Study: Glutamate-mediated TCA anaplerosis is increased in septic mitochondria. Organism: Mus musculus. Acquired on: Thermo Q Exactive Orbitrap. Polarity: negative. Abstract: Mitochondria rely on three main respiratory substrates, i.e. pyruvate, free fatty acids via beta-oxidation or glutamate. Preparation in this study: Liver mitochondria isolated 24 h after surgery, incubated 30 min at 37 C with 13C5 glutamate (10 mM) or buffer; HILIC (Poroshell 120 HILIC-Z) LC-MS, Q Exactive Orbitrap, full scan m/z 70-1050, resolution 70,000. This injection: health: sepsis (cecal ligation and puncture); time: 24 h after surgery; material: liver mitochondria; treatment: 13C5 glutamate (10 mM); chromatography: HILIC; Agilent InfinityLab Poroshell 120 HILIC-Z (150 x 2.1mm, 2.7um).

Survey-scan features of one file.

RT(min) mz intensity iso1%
11.41 260.072 3.9e5 -
11.43 346.163 2.4e5 19
11.44 119.035 4.8e5 -
11.44 605.295 3.1e5 29
11.47 295.094 2.2e6 14
11.47 277.084 8.3e5 15
11.47 317.076 6.5e5 12
11.47 180.067 3.6e5 -
11.49 309.110 4.1e6 15
11.49 331.092 7.2e5 16
11.50 87.045 4.9e6 -
11.50 296.185 4.3e5 -
11.52 126.905 2.8e6 -
11.54 185.044 5.2e6 -
11.54 223.021 1.9e6 -
11.54 119.035 4.9e5 -
11.55 212.076 3.5e6 -
11.65 151.063 1.3e6 -
11.66 103.042 2.2e5 -
11.69 317.126 3.1e5 16
11.69 370.199 2.8e5 -
11.70 341.134 6.6e5 -
11.70 346.151 2.5e5 -
11.71 281.113 1.6e6 13
11.71 99.009 1.4e6 -
11.72 213.039 9.3e5 7
11.72 286.129 6.0e5 -
11.72 263.144 2.5e5 -
11.73 131.035 8.6e5 6
11.73 363.116 4.0e5 -
11.77 126.905 4.0e6 -
11.77 110.976 1.2e6 -
11.77 265.151 4.8e5 -
11.78 215.141 5.0e5 -
11.78 241.120 2.6e5 -
11.79 212.076 3.7e6 -
11.80 189.034 2.4e5 -
11.81 273.110 1.2e6 12
11.82 115.921 3.0e6 -
11.83 234.135 3.8e5 -
